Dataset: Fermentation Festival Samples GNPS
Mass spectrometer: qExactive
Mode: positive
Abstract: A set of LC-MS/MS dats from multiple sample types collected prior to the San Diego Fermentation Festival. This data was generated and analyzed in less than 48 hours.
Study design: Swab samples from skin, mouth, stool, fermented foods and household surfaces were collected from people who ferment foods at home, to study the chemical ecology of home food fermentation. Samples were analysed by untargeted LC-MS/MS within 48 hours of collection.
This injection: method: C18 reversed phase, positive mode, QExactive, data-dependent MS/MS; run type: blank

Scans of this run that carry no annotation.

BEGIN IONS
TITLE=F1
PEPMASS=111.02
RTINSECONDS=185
106.3806 100
END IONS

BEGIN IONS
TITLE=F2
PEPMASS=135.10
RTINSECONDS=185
107.0858 100
107.0494 26
109.0653 6
105.0702 4
END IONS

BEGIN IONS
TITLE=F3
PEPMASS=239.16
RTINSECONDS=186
192.9472 100
239.1613 98
215.9638 66
105.0338 64
200.9177 33
163.0749 33
218.9297 20
END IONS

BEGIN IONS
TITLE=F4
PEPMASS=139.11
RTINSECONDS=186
115.9702 100
121.0285 16
139.1116 14
121.1011 7
116.9663 5
END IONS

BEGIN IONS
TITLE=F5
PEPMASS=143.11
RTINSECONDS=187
120.0237 100
143.1061 14
102.0133 13
125.0957 12
101.0708 5
101.9503 3
125.0599 3
107.0858 3
118.9630 3
117.9664 3
END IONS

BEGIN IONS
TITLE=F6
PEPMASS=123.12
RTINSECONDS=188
123.1169 100
117.9663 48
100.0248 16
116.9664 6
105.0335 5
END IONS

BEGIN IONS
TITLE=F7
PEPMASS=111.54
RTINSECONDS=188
103.1383 100
END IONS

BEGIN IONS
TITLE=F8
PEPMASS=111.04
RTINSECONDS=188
111.0807 100
111.0442 57
END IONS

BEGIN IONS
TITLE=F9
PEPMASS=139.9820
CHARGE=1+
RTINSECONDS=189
116.9663 100
139.9820 89
END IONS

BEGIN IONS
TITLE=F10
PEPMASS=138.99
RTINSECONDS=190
115.9702 100
121.0286 21
121.1014 5
113.9643 3
END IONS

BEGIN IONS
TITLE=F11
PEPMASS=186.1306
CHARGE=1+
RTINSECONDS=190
163.1146 100
145.1044 21
127.0941 6
107.0526 6
123.1166 5
121.0679 5
148.1562 4
116.1067 4
130.1445 4
END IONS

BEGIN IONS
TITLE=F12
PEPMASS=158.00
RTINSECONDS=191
125.0026 100
106.9922 82
102.0916 5
158.0026 4
END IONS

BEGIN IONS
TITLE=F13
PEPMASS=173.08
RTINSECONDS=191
150.0141 100
173.0784 80
122.0195 52
132.0035 32
149.9405 24
131.9298 14
145.1007 4
111.0444 3
END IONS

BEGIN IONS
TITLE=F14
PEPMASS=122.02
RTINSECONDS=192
116.9663 100
122.0193 38
END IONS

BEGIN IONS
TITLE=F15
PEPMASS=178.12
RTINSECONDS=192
178.1224 100
119.0493 31
172.9524 10
154.9413 8
154.9692 6
150.0269 2
END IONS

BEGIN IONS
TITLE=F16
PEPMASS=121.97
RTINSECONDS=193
116.9663 100
END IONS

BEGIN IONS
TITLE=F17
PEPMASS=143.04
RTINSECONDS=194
120.0237 100
102.0134 13
125.0961 10
101.0715 5
107.0856 4
101.9500 2
125.0598 2
119.9607 2
END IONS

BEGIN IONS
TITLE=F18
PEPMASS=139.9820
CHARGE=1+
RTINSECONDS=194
116.9663 100
139.9820 85
END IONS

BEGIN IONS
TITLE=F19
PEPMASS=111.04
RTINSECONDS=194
106.8812 100
END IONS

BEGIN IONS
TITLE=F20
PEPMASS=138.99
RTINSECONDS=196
115.9702 100
121.0284 23
121.1009 5
113.9636 2
END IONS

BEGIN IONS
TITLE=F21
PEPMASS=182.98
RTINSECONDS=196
113.9638 100
141.9586 28
131.9742 22
159.9690 18
105.0337 14
141.9772 13
155.9748 3
END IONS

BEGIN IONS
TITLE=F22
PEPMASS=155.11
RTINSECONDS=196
113.9638 100
131.9741 25
109.1014 10
155.1063 6
137.0961 3
137.1322 3
END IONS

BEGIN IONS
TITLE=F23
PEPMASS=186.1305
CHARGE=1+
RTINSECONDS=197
163.1148 100
145.1041 36
142.1393 7
107.0529 7
127.0935 7
END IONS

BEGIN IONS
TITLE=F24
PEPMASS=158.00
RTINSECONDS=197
125.0025 100
106.9922 80
102.0918 8
158.0037 3
END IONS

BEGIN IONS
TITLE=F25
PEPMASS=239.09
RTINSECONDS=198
239.0888 100
192.9472 29
105.0337 18
215.9635 8
163.0745 7
200.9176 4
149.0586 4
221.1884 4
END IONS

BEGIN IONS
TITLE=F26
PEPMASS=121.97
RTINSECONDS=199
116.9663 100
121.9665 2
END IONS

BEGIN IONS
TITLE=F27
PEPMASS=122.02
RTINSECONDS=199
116.9663 100
122.0193 40
END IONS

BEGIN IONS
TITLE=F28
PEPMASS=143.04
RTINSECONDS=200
120.0237 100
102.0134 16
125.0963 10
101.0713 4
101.9503 4
107.0857 3
END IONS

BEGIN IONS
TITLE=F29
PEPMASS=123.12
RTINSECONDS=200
123.1169 100
117.9664 52
100.0247 20
116.9662 7
121.1017 4
END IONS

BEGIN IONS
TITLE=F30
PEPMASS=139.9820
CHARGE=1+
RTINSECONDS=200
116.9663 100
139.9820 90
END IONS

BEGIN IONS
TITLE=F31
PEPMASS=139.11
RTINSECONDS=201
115.9701 100
139.1117 22
121.0286 20
121.1011 6
116.9659 4
113.9638 2
END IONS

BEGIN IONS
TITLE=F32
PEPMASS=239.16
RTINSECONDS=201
239.1617 100
192.9480 56
105.0339 25
215.9645 21
218.9294 19
200.9179 15
163.0744 14
123.1163 12
112.0432 12
END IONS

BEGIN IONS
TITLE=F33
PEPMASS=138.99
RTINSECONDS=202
115.9702 100
121.0286 18
121.1012 8
113.9639 4
114.9711 3
END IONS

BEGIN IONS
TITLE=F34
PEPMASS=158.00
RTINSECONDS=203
125.0026 100
106.9922 80
102.0916 8
158.0033 2
END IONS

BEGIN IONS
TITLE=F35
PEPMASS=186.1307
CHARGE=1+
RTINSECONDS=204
163.1148 100
145.1046 28
107.0525 7
127.0937 5
123.1169 4
116.9966 4
122.0494 3
END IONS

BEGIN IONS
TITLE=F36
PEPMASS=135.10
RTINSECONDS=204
107.0858 100
107.0493 42
105.0705 7
109.0648 5
END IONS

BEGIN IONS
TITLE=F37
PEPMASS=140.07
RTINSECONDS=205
116.9663 100
140.0680 17
END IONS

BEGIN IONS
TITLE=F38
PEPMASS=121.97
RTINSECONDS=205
116.9664 100
END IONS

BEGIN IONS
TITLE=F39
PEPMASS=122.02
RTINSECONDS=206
116.9663 100
122.0193 45
104.0093 2
END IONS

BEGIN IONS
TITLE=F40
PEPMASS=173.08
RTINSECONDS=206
150.0140 100
173.0785 92
122.0193 44
132.0036 28
149.9403 25
131.9298 20
109.1013 4
130.0095 3
118.1399 3
END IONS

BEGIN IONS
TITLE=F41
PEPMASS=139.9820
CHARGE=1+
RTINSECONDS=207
116.9663 100
139.9820 84
END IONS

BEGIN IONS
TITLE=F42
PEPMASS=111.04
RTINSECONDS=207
105.0787 100
END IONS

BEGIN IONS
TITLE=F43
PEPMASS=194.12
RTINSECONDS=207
194.1173 100
135.0440 39
170.9731 32
141.9702 17
142.9779 9
136.1119 8
118.9548 2
152.9626 2
147.9567 2
116.9661 2
END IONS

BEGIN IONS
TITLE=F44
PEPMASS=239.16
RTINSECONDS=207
239.1614 100
105.0339 79
163.0751 34
192.9478 30
200.9178 26
218.9291 24
109.1012 15
END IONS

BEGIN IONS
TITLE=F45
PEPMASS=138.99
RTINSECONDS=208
115.9702 100
121.0286 26
121.1014 10
111.0440 2
114.9709 2
END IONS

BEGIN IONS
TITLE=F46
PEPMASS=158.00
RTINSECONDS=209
125.0026 100
106.9922 86
102.0917 12
158.0031 3
END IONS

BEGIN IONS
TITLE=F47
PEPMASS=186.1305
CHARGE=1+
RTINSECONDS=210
163.1148 100
145.1037 21
163.0274 7
144.9915 6
146.1597 6
139.9227 5
102.9710 5
END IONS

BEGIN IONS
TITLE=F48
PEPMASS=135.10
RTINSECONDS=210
107.0859 100
107.0495 20
109.0648 5
105.0703 5
END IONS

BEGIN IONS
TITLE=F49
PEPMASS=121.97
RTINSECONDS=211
116.9663 100
END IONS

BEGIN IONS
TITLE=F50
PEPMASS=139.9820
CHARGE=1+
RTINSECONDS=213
116.9663 100
139.9820 90
END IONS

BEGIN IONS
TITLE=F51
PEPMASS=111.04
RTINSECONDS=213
111.0807 100
111.0442 56
END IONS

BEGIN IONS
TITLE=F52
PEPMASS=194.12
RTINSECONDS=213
194.1174 100
135.0440 40
170.9732 28
141.9703 20
142.9790 7
136.1121 6
156.9566 2
107.0493 2
152.9621 2
116.9662 2
END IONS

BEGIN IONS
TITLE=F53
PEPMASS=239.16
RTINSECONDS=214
163.0754 100
105.0339 82
239.1614 70
192.9480 53
215.9635 23
178.1190 13
121.1016 13
END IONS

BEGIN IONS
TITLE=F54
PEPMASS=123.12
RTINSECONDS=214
123.1168 100
100.0246 45
117.9662 37
116.9662 9
118.0349 7
105.0337 7
113.1470 5
END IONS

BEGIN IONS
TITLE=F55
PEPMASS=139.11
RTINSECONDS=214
115.9702 100
139.1119 27
121.0287 23
121.1013 12
116.9660 3
113.9636 2
END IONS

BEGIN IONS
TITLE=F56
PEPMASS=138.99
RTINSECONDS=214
115.9701 100
121.0286 25
121.1011 11
113.9642 6
116.9723 3
111.0809 3
END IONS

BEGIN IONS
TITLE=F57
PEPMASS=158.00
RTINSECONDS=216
125.0025 100
106.9921 80
102.0915 6
158.0025 4
139.9819 2
END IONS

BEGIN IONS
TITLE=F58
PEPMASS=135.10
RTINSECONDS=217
107.0858 100
107.0495 26
105.0704 6
END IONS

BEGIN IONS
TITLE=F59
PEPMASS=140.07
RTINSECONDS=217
116.9663 100
140.0680 18
END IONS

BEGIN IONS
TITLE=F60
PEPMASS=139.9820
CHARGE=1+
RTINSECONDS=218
116.9663 100
139.9820 77
END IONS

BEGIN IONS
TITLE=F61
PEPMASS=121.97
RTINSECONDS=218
116.9663 100
107.0497 2
END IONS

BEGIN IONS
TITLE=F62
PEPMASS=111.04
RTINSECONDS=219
100.0723 100
END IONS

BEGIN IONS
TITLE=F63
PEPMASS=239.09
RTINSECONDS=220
239.0886 100
105.0335 33
163.0755 24
192.9486 16
200.9169 7
215.9641 5
201.0001 4
END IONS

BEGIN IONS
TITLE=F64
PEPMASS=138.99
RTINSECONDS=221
115.9701 100
121.0285 22
121.1012 15
113.9641 3
121.0647 2
116.9723 2
END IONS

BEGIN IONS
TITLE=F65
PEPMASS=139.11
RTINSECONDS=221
115.9702 100
139.1118 29
121.0284 27
116.9664 9
113.9638 6
121.1011 6
111.0807 2
END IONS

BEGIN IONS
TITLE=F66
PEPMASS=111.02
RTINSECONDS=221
111.0807 100
111.0443 76
END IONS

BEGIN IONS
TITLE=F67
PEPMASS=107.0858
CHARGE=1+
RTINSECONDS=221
107.0857 100
105.0702 44
105.0461 4
END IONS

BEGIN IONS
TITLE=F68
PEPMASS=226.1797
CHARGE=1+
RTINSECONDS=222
180.1745 100
226.1795 78
163.1480 46
107.0857 23
121.1011 16
181.1587 7
198.1850 7
114.0916 7
111.0806 6
173.1324 6
END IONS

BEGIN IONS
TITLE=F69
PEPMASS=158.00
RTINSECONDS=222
125.0025 100
106.9922 83
102.0917 8
158.0030 5
111.9684 2
END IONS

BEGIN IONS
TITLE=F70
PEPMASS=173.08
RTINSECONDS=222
150.0140 100
173.0783 80
122.0193 50
132.0033 43
149.9397 21
131.9299 12
111.0444 4
131.0861 4
123.8730 3
149.9792 3
END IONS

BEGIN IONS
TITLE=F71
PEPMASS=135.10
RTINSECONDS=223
107.0858 100
107.0494 23
105.0706 6
END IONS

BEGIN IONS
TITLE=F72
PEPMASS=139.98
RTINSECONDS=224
116.9662 100
139.9819 72
END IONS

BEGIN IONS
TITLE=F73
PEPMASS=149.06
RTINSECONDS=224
149.0595 100
121.0284 85
105.0336 40
131.0489 12
121.1014 9
111.0443 8
107.0859 6
130.9664 3
115.9699 3
END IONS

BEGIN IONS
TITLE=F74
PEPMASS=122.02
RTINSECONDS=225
116.9663 100
122.0193 59
104.0091 2
END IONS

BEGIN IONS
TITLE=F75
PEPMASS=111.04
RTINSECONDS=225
100.3516 100
END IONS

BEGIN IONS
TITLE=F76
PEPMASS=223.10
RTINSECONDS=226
149.0232 100
199.9963 11
176.9805 11
177.0552 3
END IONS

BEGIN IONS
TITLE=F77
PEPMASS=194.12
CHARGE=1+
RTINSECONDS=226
194.1173 100
135.0439 39
170.9729 31
141.9702 14
136.1124 8
142.9781 8
118.9545 2
156.9567 2
107.0494 2
116.9657 1
END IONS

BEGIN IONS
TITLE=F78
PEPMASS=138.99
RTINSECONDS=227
115.9702 100
121.0286 26
121.1010 9
113.9639 7
121.0649 3
END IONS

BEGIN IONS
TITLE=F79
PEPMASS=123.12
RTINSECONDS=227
123.1169 100
117.9659 31
100.0247 23
105.0337 8
116.9661 4
END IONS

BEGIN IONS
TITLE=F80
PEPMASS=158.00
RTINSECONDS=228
125.0026 100
106.9922 84
102.0916 7
158.0022 3
END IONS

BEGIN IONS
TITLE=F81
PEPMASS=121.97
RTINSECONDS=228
116.9663 100
121.9662 2
END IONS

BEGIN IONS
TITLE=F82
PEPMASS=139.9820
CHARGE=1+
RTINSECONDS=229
116.9663 100
139.9820 82
END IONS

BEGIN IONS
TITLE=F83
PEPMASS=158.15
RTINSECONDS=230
158.1538 100
125.0025 52
106.9922 40
102.0916 26
END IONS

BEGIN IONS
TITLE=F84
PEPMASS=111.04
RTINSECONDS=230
111.0806 100
111.0442 52
111.0920 16
END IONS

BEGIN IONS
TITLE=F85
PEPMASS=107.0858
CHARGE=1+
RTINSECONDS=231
107.0858 100
105.0701 46
END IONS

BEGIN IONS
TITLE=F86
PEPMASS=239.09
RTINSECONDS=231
239.0882 100
163.0757 11
105.0338 7
192.9475 7
215.9630 4
201.9162 4
236.2510 3
END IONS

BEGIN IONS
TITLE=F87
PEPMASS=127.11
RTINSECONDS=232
109.1014 100
109.0649 41
127.1117 27
109.0287 5
END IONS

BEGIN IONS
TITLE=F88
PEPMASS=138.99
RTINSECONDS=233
115.9702 100
121.0285 39
121.1011 14
113.9640 7
116.9723 3
121.0648 3
END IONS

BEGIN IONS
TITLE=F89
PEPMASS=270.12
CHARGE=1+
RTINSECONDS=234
252.1145 100
212.0833 62
176.1431 44
184.0521 11
194.0729 6
136.1115 2
END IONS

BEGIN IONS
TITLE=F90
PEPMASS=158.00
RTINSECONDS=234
125.0026 100
106.9922 82
102.0917 25
158.0034 3
END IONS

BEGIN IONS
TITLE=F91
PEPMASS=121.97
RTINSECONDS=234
116.9663 100
121.9663 4
END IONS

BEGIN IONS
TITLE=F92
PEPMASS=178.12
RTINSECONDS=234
178.1223 100
119.0493 33
172.9519 10
150.0265 8
154.9697 4
154.9416 2
END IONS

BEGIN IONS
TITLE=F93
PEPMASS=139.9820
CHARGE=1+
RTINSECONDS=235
116.9663 100
139.9820 75
END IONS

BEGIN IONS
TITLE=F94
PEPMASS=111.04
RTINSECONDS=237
103.5553 100
END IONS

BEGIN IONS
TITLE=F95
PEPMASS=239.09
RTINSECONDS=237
239.0884 100
192.9481 16
200.9189 6
105.0338 6
215.9626 4
END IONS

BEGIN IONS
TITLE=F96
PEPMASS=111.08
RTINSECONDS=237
111.0806 100
103.1254 3
END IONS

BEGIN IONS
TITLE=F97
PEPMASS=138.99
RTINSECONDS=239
115.9702 100
121.0284 32
121.1013 13
113.9638 3
111.0443 3
111.0809 3
END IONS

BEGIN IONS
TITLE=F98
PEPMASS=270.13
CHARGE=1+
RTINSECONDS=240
252.1145 100
212.0833 59
176.1431 46
184.0522 10
194.0728 7
END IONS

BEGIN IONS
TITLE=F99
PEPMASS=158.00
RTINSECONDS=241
125.0026 100
106.9922 78
102.0916 14
158.0034 3
END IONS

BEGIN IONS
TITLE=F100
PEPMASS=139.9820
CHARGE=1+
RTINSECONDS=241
116.9663 100
139.9820 71
END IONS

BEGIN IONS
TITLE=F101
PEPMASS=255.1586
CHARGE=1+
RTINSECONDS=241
195.1378 100
109.1014 15
149.1324 12
151.1480 11
139.0752 11
167.1430 7
137.0961 7
125.0964 4
191.1429 4
193.1583 4
END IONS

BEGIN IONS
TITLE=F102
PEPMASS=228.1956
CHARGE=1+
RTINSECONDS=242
175.1479 100
109.1014 89
133.1011 37
119.0856 30
193.1584 25
151.1480 18
147.1168 18
111.0808 16
137.0959 12
123.1166 12
END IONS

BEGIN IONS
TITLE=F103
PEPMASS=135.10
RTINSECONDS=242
107.0858 100
107.0494 17
105.0700 14
113.0706 3
END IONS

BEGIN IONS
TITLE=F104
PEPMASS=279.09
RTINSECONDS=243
279.0929 100
149.0232 75
219.0562 13
END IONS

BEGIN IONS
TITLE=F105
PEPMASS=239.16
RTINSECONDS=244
239.1611 100
192.9479 77
163.0747 29
215.9631 26
105.0341 18
190.9369 18
END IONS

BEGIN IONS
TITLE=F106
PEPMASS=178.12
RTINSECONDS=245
178.1224 100
119.0493 32
172.9524 11
150.0262 7
154.9691 7
154.9414 3
END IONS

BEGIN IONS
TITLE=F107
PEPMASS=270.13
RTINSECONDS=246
252.1143 100
212.0835 54
176.1432 42
184.0525 12
194.0728 4
254.0015 2
END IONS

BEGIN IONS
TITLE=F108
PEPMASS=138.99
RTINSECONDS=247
115.9702 100
121.0285 43
121.1012 20
131.9749 4
111.0805 4
121.0652 4
113.9643 3
111.0442 3
116.9716 3
END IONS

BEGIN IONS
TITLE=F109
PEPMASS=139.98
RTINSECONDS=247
116.9663 100
139.9820 74
END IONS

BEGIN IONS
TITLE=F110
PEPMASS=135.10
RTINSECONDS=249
107.0858 100
107.0495 22
105.0701 16
109.0650 4
END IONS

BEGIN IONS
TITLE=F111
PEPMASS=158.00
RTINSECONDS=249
125.0025 100
106.9922 78
102.0915 12
158.0033 3
END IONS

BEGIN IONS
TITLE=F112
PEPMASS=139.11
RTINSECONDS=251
115.9702 100
139.1118 43
121.0286 41
121.1014 14
111.0805 5
113.9639 4
121.0646 3
116.9660 3
131.9735 2
END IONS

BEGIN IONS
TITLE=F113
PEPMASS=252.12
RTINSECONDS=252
224.0914 100
252.1227 71
196.0601 57
200.9184 16
228.9119 11
218.9283 6
246.9233 2
END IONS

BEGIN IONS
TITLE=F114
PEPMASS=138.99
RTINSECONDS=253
115.9702 100
121.0287 43
121.1012 13
113.9640 9
111.0805 4
111.0444 4
116.9724 3
121.0647 3
END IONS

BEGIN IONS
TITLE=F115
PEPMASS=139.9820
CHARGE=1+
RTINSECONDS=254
116.9663 100
139.9820 73
END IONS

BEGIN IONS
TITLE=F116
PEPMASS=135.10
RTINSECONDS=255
107.0858 100
107.0492 28
105.0702 5
109.0651 4
END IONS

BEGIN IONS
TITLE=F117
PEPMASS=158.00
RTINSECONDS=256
125.0026 100
106.9921 84
102.0917 16
158.0029 3
139.9827 2
END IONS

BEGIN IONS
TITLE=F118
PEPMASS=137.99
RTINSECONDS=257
114.9710 100
137.9867 79
END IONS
